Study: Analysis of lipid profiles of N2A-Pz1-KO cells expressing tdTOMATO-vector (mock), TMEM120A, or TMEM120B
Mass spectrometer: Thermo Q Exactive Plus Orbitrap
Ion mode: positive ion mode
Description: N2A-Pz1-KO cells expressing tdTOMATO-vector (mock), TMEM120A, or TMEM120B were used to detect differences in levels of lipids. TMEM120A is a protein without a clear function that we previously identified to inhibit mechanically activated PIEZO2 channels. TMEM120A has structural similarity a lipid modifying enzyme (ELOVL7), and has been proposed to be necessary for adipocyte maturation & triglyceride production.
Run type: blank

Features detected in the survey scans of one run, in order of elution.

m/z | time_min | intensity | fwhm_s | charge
676.6702 | 14.15 | 2.8e4 | 9 | -
773.6237 | 14.15 | 2.8e4 | 15 | -
623.4986 | 14.15 | 2.3e4 | 13 | -
302.1438 | 14.15 | 2.2e4 | 6 | -
501.4630 | 14.15 | 1.9e4 | 5 | -
364.3413 | 14.15 | 1.8e4 | 5 | -
335.1990 | 14.15 | 1.8e4 | 2 | -
700.5713 | 14.15 | 5.8e4 | 23 | 1
650.5709 | 14.15 | 3.5e4 | 12 | -
505.4585 | 14.15 | 3.0e4 | 16 | -
567.9141 | 14.15 | 2.7e4 | 10 | -
500.5031 | 14.15 | 2.2e4 | 9 | -
732.2159 | 14.15 | 2.0e4 | 7 | -
389.2146 | 14.15 | 1.9e4 | 6 | -
394.2430 | 14.15 | 1.9e4 | 6 | -
590.5694 | 14.15 | 1.9e4 | 11 | -
545.4567 | 14.15 | 1.7e4 | 7 | -
342.3360 | 14.15 | 1.6e4 | 6 | -
590.9483 | 14.15 | 1.6e4 | 16 | -
387.3613 | 14.15 | 1.5e4 | 3 | -
436.2533 | 14.15 | 1.4e4 | 6 | -
523.4717 | 14.16 | 2.9e4 | 15 | -
529.5018 | 14.16 | 2.4e4 | 31 | -
450.2551 | 14.16 | 2.0e4 | 77 | -
474.3785 | 14.16 | 1.8e4 | 31 | -
494.5652 | 14.16 | 1.6e4 | 7 | -
544.4178 | 14.17 | 5.6e4 | 15 | -
529.5379 | 14.17 | 2.3e4 | 13 | -
358.3097 | 14.17 | 1.7e4 | 4 | -
392.2271 | 14.17 | 1.5e4 | 7 | -
814.6299 | 14.18 | 5.7e4 | 14 | -
396.3314 | 14.18 | 1.8e4 | 7 | -
408.3095 | 14.18 | 1.7e4 | 5 | -
526.4824 | 14.18 | 1.6e4 | 4 | -
598.5761 | 14.19 | 3.1e4 | 27 | -
512.5395 | 14.19 | 2.5e4 | 18 | -
519.4744 | 14.19 | 2.2e4 | 19 | -
567.4807 | 14.19 | 2.2e4 | 8 | -
581.6055 | 14.19 | 2.1e4 | 12 | -
350.3258 | 14.19 | 1.7e4 | 5 | -
437.3449 | 14.19 | 1.5e4 | 4 | -
572.4876 | 14.20 | 3.0e4 | 14 | -
636.5554 | 14.20 | 2.6e4 | 51 | -
733.5579 | 14.20 | 2.1e4 | 22 | -
363.2291 | 14.20 | 1.8e4 | 3 | -
730.5736 | 14.21 | 2.6e4 | 9 | -
529.8880 | 14.21 | 1.8e4 | 5 | -
415.3926 | 14.21 | 1.4e4 | 4 | -
1072.3269 | 14.21 | 2.3e4 | 9 | -
332.2790 | 14.21 | 1.8e4 | 11 | -
494.5006 | 14.21 | 1.6e4 | 5 | -
580.6019 | 14.22 | 4.5e4 | 15 | -
505.4220 | 14.22 | 4.4e4 | 11 | -
479.4817 | 14.22 | 4.1e4 | 40 | -
1070.3267 | 14.22 | 2.5e4 | 9 | -
796.5840 | 14.22 | 2.4e4 | 11 | -
767.7259 | 14.23 | 5.2e4 | 7 | -
763.2150 | 14.23 | 3.3e4 | 11 | -
768.7252 | 14.24 | 4.1e4 | 9 | 2
318.1906 | 14.24 | 1.8e4 | 13 | -
387.3614 | 14.24 | 1.5e4 | 5 | -
1071.3273 | 14.25 | 2.7e4 | 10 | -
417.3763 | 14.25 | 2.2e4 | 26 | -
757.5480 | 14.25 | 2.1e4 | 7 | -
453.4295 | 14.25 | 2.0e4 | 4 | -
589.4795 | 14.25 | 1.9e4 | 9 | -
301.1768 | 14.25 | 1.9e4 | 12 | -
728.6025 | 14.26 | 5.6e4 | 26 | -
772.5842 | 14.26 | 3.7e4 | 12 | 1
612.5917 | 14.26 | 2.7e4 | 38 | -
787.2520 | 14.26 | 2.6e4 | 10 | -
918.6158 | 14.26 | 2.3e4 | 12 | -
1073.3248 | 14.26 | 1.9e4 | 4 | -
567.9137 | 14.26 | 1.9e4 | 4 | -
311.2939 | 14.26 | 1.5e4 | 14 | -
532.4387 | 14.27 | 5.0e4 | 12 | 1
828.2989 | 14.27 | 5.0e4 | 12 | 1
767.2257 | 14.27 | 3.3e4 | 11 | -
876.6586 | 14.27 | 2.5e4 | 18 | -
629.5147 | 14.27 | 2.5e4 | 24 | -
436.3992 | 14.27 | 2.1e4 | 6 | -
335.1991 | 14.27 | 1.9e4 | 7 | -
602.5166 | 14.27 | 1.8e4 | 7 | -
437.3450 | 14.27 | 1.5e4 | 8 | -
896.6341 | 14.27 | 4.2e4 | 17 | 1
720.5534 | 14.27 | 1.8e4 | 18 | -
814.2829 | 14.27 | 1.5e4 | 4 | -
658.5092 | 14.27 | 1.4e4 | 7 | -
786.2518 | 14.28 | 4.3e4 | 10 | -
770.6021 | 14.28 | 2.2e4 | 9 | -
567.4399 | 14.28 | 2.0e4 | 8 | -
487.4467 | 14.28 | 1.7e4 | 12 | -
421.4397 | 14.29 | 4.7e4 | 18 | -
577.4797 | 14.29 | 3.5e4 | 11 | -
729.6058 | 14.29 | 2.6e4 | 29 | -
565.9899 | 14.29 | 1.5e4 | 6 | -
337.3288 | 14.29 | 1.4e4 | 7 | -
584.5242 | 14.30 | 4.8e4 | 15 | 1
501.4705 | 14.30 | 2.0e4 | 13 | -
367.1897 | 14.30 | 1.8e4 | 10 | -
342.3361 | 14.30 | 1.7e4 | 29 | -
750.6256 | 14.30 | 1.5e4 | 8 | -
449.3596 | 14.30 | 1.5e4 | 11 | -
628.5113 | 14.31 | 5.6e4 | 20 | -
610.6237 | 14.31 | 5.0e4 | 11 | 1
588.5513 | 14.31 | 3.3e4 | 9 | -
715.5902 | 14.31 | 3.1e4 | 17 | -
567.9141 | 14.31 | 2.7e4 | 5 | -
654.6773 | 14.31 | 2.4e4 | 12 | -
796.6180 | 14.31 | 1.9e4 | 10 | -
359.2059 | 14.31 | 1.8e4 | 10 | -
424.4507 | 14.31 | 1.8e4 | 6 | -
302.1439 | 14.31 | 1.6e4 | 7 | -
794.6684 | 14.31 | 1.6e4 | 9 | -
494.4110 | 14.31 | 1.5e4 | 7 | -
702.2481 | 14.32 | 2.4e4 | 10 | -
537.4873 | 14.32 | 2.3e4 | 18 | -
579.9261 | 14.32 | 1.8e4 | 10 | -
404.2353 | 14.32 | 1.6e4 | 7 | -
310.2218 | 14.32 | 1.5e4 | 4 | -
804.2356 | 14.33 | 4.2e4 | 10 | 2
422.4430 | 14.33 | 2.2e4 | 17 | -
519.4380 | 14.33 | 1.9e4 | 15 | -
335.8801 | 14.33 | 1.8e4 | 6 | -
582.5816 | 14.33 | 1.6e4 | 4 | -
793.6652 | 14.34 | 3.4e4 | 11 | -
305.2510 | 14.34 | 1.7e4 | 4 | -
306.2633 | 14.34 | 1.7e4 | 8 | -
615.4970 | 14.34 | 1.5e4 | 11 | -
726.2854 | 14.34 | 2.4e4 | 8 | -
541.4066 | 14.34 | 2.3e4 | 11 | -
440.4819 | 14.34 | 2.1e4 | 11 | -
414.2691 | 14.34 | 1.7e4 | 11 | -
343.2948 | 14.34 | 1.4e4 | 9 | -
1144.3458 | 14.35 | 2.2e4 | 8 | -
321.3147 | 14.35 | 1.9e4 | 25 | -
426.2632 | 14.35 | 1.7e4 | 16 | -
606.6174 | 14.35 | 1.6e4 | 13 | -
664.6227 | 14.35 | 1.5e4 | 5 | -
610.5397 | 14.36 | 3.6e4 | 18 | 1
1146.3454 | 14.36 | 2.1e4 | 8 | 1
449.4345 | 14.36 | 1.5e4 | 4 | -
787.6675 | 14.37 | 2.3e4 | 17 | 1
584.4730 | 14.37 | 1.9e4 | 13 | -
302.2685 | 14.37 | 1.8e4 | 6 | -
505.5337 | 14.37 | 1.6e4 | 7 | -
620.6331 | 14.38 | 2.2e4 | 16 | -
807.2339 | 14.38 | 1.6e4 | 8 | -
719.5416 | 14.39 | 2.9e4 | 21 | -
706.0673 | 14.39 | 2.3e4 | 115 | -
396.3314 | 14.39 | 1.9e4 | 9 | -
642.5269 | 14.40 | 5.5e4 | 24 | -
364.3414 | 14.40 | 1.6e4 | 11 | -
733.5928 | 14.40 | 3.4e4 | 13 | -
598.5398 | 14.40 | 3.0e4 | 13 | -
520.4713 | 14.40 | 2.9e4 | 12 | -
743.6216 | 14.40 | 2.7e4 | 21 | -
515.4867 | 14.40 | 2.3e4 | 14 | -
590.9478 | 14.40 | 1.8e4 | 14 | -
423.3076 | 14.40 | 1.7e4 | 9 | -
436.2537 | 14.40 | 1.6e4 | 4 | -
372.1655 | 14.40 | 1.4e4 | 4 | -
813.6831 | 14.41 | 4.1e4 | 16 | -
1145.3469 | 14.41 | 2.6e4 | 10 | -
422.3834 | 14.41 | 1.7e4 | 9 | -
396.1033 | 14.41 | 1.5e4 | 10 | -
764.3477 | 14.41 | 1.5e4 | 9 | -
324.2376 | 14.42 | 1.7e4 | 27 | -
344.3154 | 14.42 | 1.5e4 | 4 | -
391.3539 | 14.43 | 4.1e4 | 9 | -
467.4453 | 14.43 | 2.1e4 | 21 | -
529.8877 | 14.43 | 1.5e4 | 11 | -
790.6321 | 14.44 | 2.9e4 | 10 | -
643.5300 | 14.44 | 2.7e4 | 30 | -
305.2510 | 14.44 | 1.7e4 | 6 | -
407.4241 | 14.45 | 3.8e4 | 39 | -
860.2706 | 14.45 | 3.4e4 | 11 | 1
542.5866 | 14.46 | 2.7e4 | 12 | -
310.2300 | 14.46 | 2.0e4 | 8 | -
837.2345 | 14.47 | 4.5e4 | 10 | 1
843.7436 | 14.47 | 3.8e4 | 11 | 2
903.3184 | 14.47 | 2.9e4 | 9 | -
607.9576 | 14.47 | 2.5e4 | 152 | -
396.3314 | 14.47 | 2.0e4 | 4 | -
814.6873 | 14.47 | 2.0e4 | 12 | -
547.5425 | 14.47 | 1.9e4 | 17 | -
311.3132 | 14.47 | 1.7e4 | 9 | -
322.2582 | 14.47 | 1.5e4 | 5 | -
329.2464 | 14.47 | 1.4e4 | 6 | -
1129.0819 | 14.47 | 3.7e4 | 33 | -
567.9144 | 14.47 | 3.0e4 | 8 | -
592.4987 | 14.47 | 2.9e4 | 12 | -
572.5606 | 14.47 | 1.7e4 | 9 | -
656.6180 | 14.47 | 1.7e4 | 10 | -
322.1856 | 14.47 | 1.6e4 | 14 | -
344.2276 | 14.48 | 2.7e4 | 144 | -
555.4222 | 14.48 | 1.7e4 | 12 | -
586.5762 | 14.48 | 1.7e4 | 8 | -
392.2272 | 14.48 | 1.5e4 | 8 | -
435.4555 | 14.49 | 5.4e4 | 17 | -
841.2447 | 14.49 | 4.4e4 | 8 | -
817.6501 | 14.49 | 2.9e4 | 13 | -
862.2686 | 14.49 | 2.5e4 | 9 | -
533.4900 | 14.49 | 2.1e4 | 8 | -
318.1907 | 14.49 | 1.9e4 | 11 | -
904.3162 | 14.49 | 1.8e4 | 8 | -
409.4397 | 14.49 | 1.5e4 | 5 | -
600.5190 | 14.50 | 5.4e4 | 13 | 1
742.6182 | 14.50 | 5.1e4 | 23 | -
902.3176 | 14.50 | 2.8e4 | 11 | -
450.2550 | 14.50 | 2.4e4 | 7 | -
542.5503 | 14.50 | 2.2e4 | 17 | -
363.2303 | 14.50 | 2.0e4 | 16 | -
450.3569 | 14.50 | 1.7e4 | 9 | -
410.3470 | 14.50 | 1.7e4 | 5 | -
533.4545 | 14.50 | 1.6e4 | 7 | -
567.9143 | 14.51 | 2.9e4 | 3 | -
533.5281 | 14.51 | 2.3e4 | 42 | -
302.1957 | 14.51 | 1.8e4 | 11 | -
804.6470 | 14.51 | 1.7e4 | 9 | -
509.4922 | 14.51 | 1.5e4 | 5 | -
437.3449 | 14.51 | 1.5e4 | 8 | -
764.3480 | 14.51 | 1.4e4 | 3 | -
878.2539 | 14.52 | 4.7e4 | 12 | 2
761.5888 | 14.52 | 3.8e4 | 19 | -
552.5065 | 14.52 | 2.7e4 | 12 | -
774.6000 | 14.52 | 2.1e4 | 7 | -
842.6620 | 14.52 | 1.9e4 | 10 | -
494.5005 | 14.52 | 1.9e4 | 10 | -
302.2684 | 14.52 | 1.9e4 | 6 | -
556.6021 | 14.53 | 5.3e4 | 12 | 1
547.5057 | 14.53 | 2.2e4 | 10 | -
436.4587 | 14.53 | 1.7e4 | 11 | -
561.5213 | 14.53 | 1.7e4 | 16 | -
335.1991 | 14.53 | 1.8e4 | 17 | -
358.3099 | 14.53 | 1.7e4 | 4 | -
505.5336 | 14.53 | 1.7e4 | 5 | -
570.5812 | 14.54 | 4.3e4 | 18 | -
556.5658 | 14.54 | 3.4e4 | 19 | -
498.4875 | 14.54 | 1.9e4 | 13 | -
426.2632 | 14.54 | 1.9e4 | 10 | -
310.2219 | 14.54 | 1.4e4 | 6 | -
433.3299 | 14.55 | 2.4e4 | 41 | -
776.2682 | 14.55 | 2.0e4 | 8 | -
316.2841 | 14.55 | 1.7e4 | 10 | -
364.3414 | 14.55 | 1.7e4 | 4 | -
396.1035 | 14.55 | 1.4e4 | 5 | -
507.5130 | 14.56 | 5.1e4 | 16 | -
450.4300 | 14.56 | 4.7e4 | 12 | 1
561.5579 | 14.56 | 3.9e4 | 16 | -
379.3928 | 14.56 | 2.1e4 | 30 | -
614.4959 | 14.56 | 1.5e4 | 7 | -
407.0089 | 14.56 | 1.5e4 | 6 | -
618.9796 | 14.56 | 1.5e4 | 8 | -
493.4973 | 14.57 | 5.1e4 | 14 | -
534.4868 | 14.57 | 1.7e4 | 11 | -
414.2691 | 14.57 | 1.5e4 | 4 | -
381.4084 | 14.57 | 1.5e4 | 12 | -
317.3237 | 14.57 | 1.4e4 | 4 | -
567.9139 | 14.58 | 2.8e4 | 5 | -
540.5710 | 14.58 | 2.2e4 | 15 | -
617.5109 | 14.58 | 2.0e4 | 9 | -
508.5166 | 14.59 | 1.9e4 | 9 | -
311.2940 | 14.59 | 1.7e4 | 3 | -
450.3569 | 14.59 | 1.6e4 | 4 | -
422.3835 | 14.59 | 1.5e4 | 4 | -
537.9150 | 14.59 | 1.4e4 | 9 | -
1130.0852 | 14.59 | 2.8e4 | 43 | -
522.5324 | 14.59 | 1.7e4 | 5 | -
656.5427 | 14.60 | 4.5e4 | 19 | -
608.6331 | 14.60 | 2.9e4 | 19 | -
934.2893 | 14.60 | 2.6e4 | 9 | 1
670.6335 | 14.60 | 2.2e4 | 9 | -
605.5109 | 14.60 | 2.0e4 | 8 | -
623.6522 | 14.60 | 2.0e4 | 8 | -
915.2636 | 14.61 | 4.3e4 | 10 | -
553.5743 | 14.61 | 2.4e4 | 13 | -
598.5760 | 14.61 | 2.1e4 | 12 | -
579.9263 | 14.61 | 2.0e4 | 10 | -
554.5865 | 14.61 | 1.9e4 | 10 | -
977.3369 | 14.61 | 1.6e4 | 6 | -
524.5396 | 14.62 | 4.6e4 | 17 | -
521.5288 | 14.62 | 4.2e4 | 19 | -
512.5033 | 14.62 | 2.7e4 | 71 | -
662.5709 | 14.62 | 2.3e4 | 10 | -
359.2059 | 14.62 | 1.9e4 | 10 | -
571.5847 | 14.62 | 1.8e4 | 13 | -
410.3472 | 14.62 | 1.4e4 | 4 | -
586.4643 | 14.63 | 3.7e4 | 18 | -
490.2641 | 14.63 | 1.7e4 | 13 | -
423.3075 | 14.63 | 1.5e4 | 7 | -
302.1439 | 14.63 | 1.4e4 | 10 | -
408.3096 | 14.63 | 1.4e4 | 6 | -
462.4299 | 14.64 | 3.3e4 | 11 | -
436.3991 | 14.64 | 2.1e4 | 6 | -
381.4085 | 14.64 | 1.7e4 | 7 | -
526.4825 | 14.64 | 1.4e4 | 4 | -
918.2622 | 14.65 | 3.9e4 | 7 | -
405.2993 | 14.65 | 2.1e4 | 21 | -
918.7612 | 14.65 | 1.8e4 | 7 | -
592.9487 | 14.66 | 4.3e4 | 469 | -
776.6521 | 14.66 | 3.8e4 | 13 | 1
568.5656 | 14.66 | 2.6e4 | 71 | -
556.5291 | 14.66 | 2.5e4 | 58 | -
542.5139 | 14.66 | 2.3e4 | 88 | -
407.0087 | 14.66 | 2.2e4 | 5 | -
398.3734 | 14.66 | 1.9e4 | 33 | -
600.5554 | 14.66 | 5.7e4 | 14 | -
611.9520 | 14.66 | 3.8e4 | 153 | -
567.9143 | 14.66 | 3.6e4 | 10 | -
681.7056 | 14.66 | 3.2e4 | 11 | -
554.5498 | 14.66 | 2.8e4 | 68 | -
404.2354 | 14.66 | 1.8e4 | 16 | -
764.3478 | 14.66 | 1.5e4 | 3 | -
622.6487 | 14.67 | 4.8e4 | 15 | -
760.6204 | 14.67 | 4.5e4 | 13 | -
595.6037 | 14.67 | 2.4e4 | 7 | -
657.5460 | 14.67 | 2.1e4 | 20 | -
394.2429 | 14.67 | 1.9e4 | 5 | -
423.4553 | 14.67 | 1.8e4 | 5 | -
358.3097 | 14.67 | 1.6e4 | 4 | -
484.2536 | 14.68 | 4.7e4 | 160 | -
540.4467 | 14.68 | 3.0e4 | 317 | -
692.6540 | 14.68 | 2.9e4 | 11 | -
639.5746 | 14.68 | 2.7e4 | 13 | -
336.3103 | 14.68 | 2.6e4 | 91 | -
565.5184 | 14.68 | 2.4e4 | 10 | -
446.2378 | 14.68 | 2.2e4 | 8 | -
473.4312 | 14.68 | 1.7e4 | 3 | -
492.4404 | 14.69 | 2.7e4 | 15 | -
321.3146 | 14.69 | 2.3e4 | 13 | -
396.1032 | 14.69 | 2.1e4 | 3 | -
311.3132 | 14.69 | 2.0e4 | 6 | -
417.3761 | 14.69 | 1.9e4 | 9 | -
647.0111 | 14.70 | 2.8e4 | 331 | -
592.5118 | 14.70 | 2.7e4 | 9 | -
344.2272 | 14.70 | 2.7e4 | 6 | -
529.8878 | 14.70 | 2.4e4 | 10 | -
635.4612 | 14.70 | 2.3e4 | 6 | -
564.5252 | 14.70 | 2.3e4 | 8 | -
582.5814 | 14.70 | 2.2e4 | 31 | -
426.3056 | 14.70 | 1.7e4 | 5 | -
815.6986 | 14.71 | 5.5e4 | 15 | -
599.4638 | 14.71 | 4.5e4 | 12 | -
610.6125 | 14.71 | 3.6e4 | 32 | -
580.4928 | 14.71 | 3.2e4 | 13 | -
310.2299 | 14.71 | 2.3e4 | 13 | -
761.6236 | 14.71 | 2.2e4 | 9 | -
370.3309 | 14.71 | 2.0e4 | 32 | -
550.9105 | 14.71 | 1.5e4 | 7 | -
622.5394 | 14.72 | 5.7e4 | 11 | 1
533.4833 | 14.72 | 2.9e4 | 12 | -
570.4359 | 14.72 | 2.9e4 | 9 | -
985.2723 | 14.72 | 2.8e4 | 10 | -
395.4243 | 14.72 | 2.0e4 | 9 | -
474.3786 | 14.72 | 2.0e4 | 31 | -
306.2633 | 14.72 | 1.8e4 | 13 | -
587.4677 | 14.72 | 1.8e4 | 6 | -
803.6706 | 14.72 | 1.7e4 | 8 | -
650.5707 | 14.72 | 1.6e4 | 4 | -
482.5289 | 14.72 | 4.9e4 | 9 | -
952.2727 | 14.72 | 4.9e4 | 8 | -
600.4673 | 14.72 | 4.0e4 | 15 | -
670.5583 | 14.72 | 3.0e4 | 15 | -
364.3414 | 14.72 | 2.6e4 | 10 | -
436.2534 | 14.72 | 2.2e4 | 8 | -
422.3833 | 14.72 | 1.9e4 | 7 | -
317.3237 | 14.72 | 1.8e4 | 5 | -
770.6491 | 14.73 | 4.4e4 | 18 | -
989.2818 | 14.73 | 3.9e4 | 8 | 2
848.2894 | 14.73 | 3.6e4 | 13 | -
540.5346 | 14.73 | 3.0e4 | 56 | -
445.9174 | 14.73 | 2.0e4 | 201 | -
338.2894 | 14.73 | 1.7e4 | 3 | -
595.9453 | 14.74 | 4.8e4 | 5 | -
617.9788 | 14.74 | 4.0e4 | 491 | -
816.7020 | 14.74 | 3.3e4 | 14 | -
308.8610 | 14.74 | 2.8e4 | 49 | -
350.3259 | 14.74 | 2.8e4 | 58 | -
654.6384 | 14.74 | 2.6e4 | 12 | -
392.3728 | 14.74 | 2.3e4 | 182 | -
479.3714 | 14.74 | 1.9e4 | 7 | -
684.6488 | 14.75 | 4.3e4 | 7 | 1
473.3983 | 14.75 | 4.3e4 | 12 | -
565.5012 | 14.75 | 4.0e4 | 11 | -
740.6386 | 14.75 | 3.2e4 | 13 | -
802.6671 | 14.75 | 3.1e4 | 15 | -
664.5866 | 14.75 | 3.0e4 | 16 | 1
633.5999 | 14.75 | 2.4e4 | 6 | -
487.3584 | 14.75 | 2.0e4 | 4 | -
640.6229 | 14.75 | 1.9e4 | 18 | -
490.2643 | 14.75 | 1.6e4 | 4 | -
569.4316 | 14.76 | 5.7e4 | 10 | -
575.5752 | 14.76 | 2.6e4 | 31 | -
430.2432 | 14.76 | 2.6e4 | 118 | -
622.6123 | 14.76 | 2.4e4 | 11 | -
442.1241 | 14.76 | 2.3e4 | 37 | -
311.2937 | 14.76 | 1.7e4 | 7 | -
583.9209 | 14.77 | 4.2e4 | 442 | -
343.1309 | 14.77 | 3.5e4 | 49 | -
